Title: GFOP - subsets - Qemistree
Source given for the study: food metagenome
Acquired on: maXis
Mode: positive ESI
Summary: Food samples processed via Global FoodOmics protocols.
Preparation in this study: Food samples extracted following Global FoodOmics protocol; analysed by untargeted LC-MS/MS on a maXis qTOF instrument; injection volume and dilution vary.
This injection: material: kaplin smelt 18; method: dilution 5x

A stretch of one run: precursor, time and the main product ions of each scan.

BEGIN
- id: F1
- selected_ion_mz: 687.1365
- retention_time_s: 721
|mass|intensity|
|-----|-----|
|351.2241|9|
|380.2490|11|
|409.2588|8|
|438.2899|15|
|447.2874|10|
|467.3133|7|
|496.3339|11|
|670.7733|16|
|671.1145|14|
|679.4601|11|
|681.2584|7|
|683.4479|7|
|685.4374|98|
|687.1370|1000|
END

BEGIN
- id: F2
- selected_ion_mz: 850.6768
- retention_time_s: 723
|mass|intensity|
|-----|-----|
|782.5683|53|
|850.6770|1000|
END

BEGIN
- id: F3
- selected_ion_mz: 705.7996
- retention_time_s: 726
|mass|intensity|
|-----|-----|
|641.5208|39|
|686.8022|190|
|687.1343|157|
|687.4798|77|
|690.8026|43|
|705.8015|1000|
END

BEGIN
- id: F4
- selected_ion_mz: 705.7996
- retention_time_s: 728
|mass|intensity|
|-----|-----|
|475.2831|28|
|649.4237|25|
|686.7968|75|
|687.1340|41|
|687.4800|57|
|690.1305|48|
|690.4658|41|
|690.7936|51|
|691.1346|31|
|705.8011|1000|
END

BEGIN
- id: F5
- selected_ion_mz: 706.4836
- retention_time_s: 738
|mass|intensity|
|-----|-----|
|135.0025|18|
|389.2564|16|
|447.3050|19|
|467.3068|18|
|496.3296|17|
|554.3777|15|
|690.1219|15|
|690.4512|17|
|706.4843|1000|
END

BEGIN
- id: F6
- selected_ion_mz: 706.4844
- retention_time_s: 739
|mass|intensity|
|-----|-----|
|409.7731|12|
|438.2917|16|
|690.1268|17|
|690.4542|12|
|706.4837|1000|
END

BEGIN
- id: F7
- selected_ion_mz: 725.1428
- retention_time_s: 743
|mass|intensity|
|-----|-----|
|357.2032|157|
|685.4285|132|
|686.4536|87|
|706.1412|188|
|706.4783|140|
|706.8213|141|
|721.4717|51|
|723.5314|79|
|725.1456|1000|
END

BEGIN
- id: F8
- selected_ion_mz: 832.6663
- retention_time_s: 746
|mass|intensity|
|-----|-----|
|184.0744|30|
|832.6678|1000|
END

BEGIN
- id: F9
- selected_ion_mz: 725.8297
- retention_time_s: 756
|mass|intensity|
|-----|-----|
|357.2048|51|
|685.4391|185|
|725.8299|1000|
END

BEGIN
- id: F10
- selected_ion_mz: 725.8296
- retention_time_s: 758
|mass|intensity|
|-----|-----|
|355.1857|45|
|357.2106|67|
|685.4339|95|
|686.4420|37|
|723.5378|58|
|725.8316|1000|
END

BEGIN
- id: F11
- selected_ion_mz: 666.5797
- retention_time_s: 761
|mass|intensity|
|-----|-----|
|311.2909|19|
|451.7227|21|
|663.4559|17|
|666.5810|1000|
END

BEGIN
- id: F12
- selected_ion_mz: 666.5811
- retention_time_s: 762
|mass|intensity|
|-----|-----|
|510.5621|12|
|663.4723|13|
|666.5802|1000|
END

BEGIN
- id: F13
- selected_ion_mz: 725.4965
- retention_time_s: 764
|mass|intensity|
|-----|-----|
|357.1684|67|
|666.5834|20|
|685.4340|51|
|704.9706|21|
|725.4959|1000|
END

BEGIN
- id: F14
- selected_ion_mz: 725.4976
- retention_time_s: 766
|mass|intensity|
|-----|-----|
|357.1666|40|
|357.2097|26|
|380.2344|19|
|685.4393|61|
|686.4451|36|
|725.4969|1000|
END

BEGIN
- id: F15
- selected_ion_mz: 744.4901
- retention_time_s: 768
|mass|intensity|
|-----|-----|
|184.0779|54|
|725.4943|127|
|725.8404|109|
|726.1592|111|
|726.4894|74|
|728.8271|127|
|744.4933|1000|
END

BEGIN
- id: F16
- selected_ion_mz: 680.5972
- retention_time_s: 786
|mass|intensity|
|-----|-----|
|184.0739|71|
|677.4075|32|
|680.5953|1000|
END

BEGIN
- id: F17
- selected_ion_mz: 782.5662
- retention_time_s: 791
|mass|intensity|
|-----|-----|
|86.0979|88|
|146.9827|641|
|164.9940|53|
|184.0742|1000|
|185.0749|85|
|207.9977|48|
|239.2366|38|
|467.2574|35|
|577.5204|309|
|578.5206|104|
|579.5334|41|
|599.5036|419|
|600.5045|183|
|723.4939|486|
|724.4997|213|
|725.4947|78|
|779.5359|31|
|780.5488|48|
|782.5660|639|
END
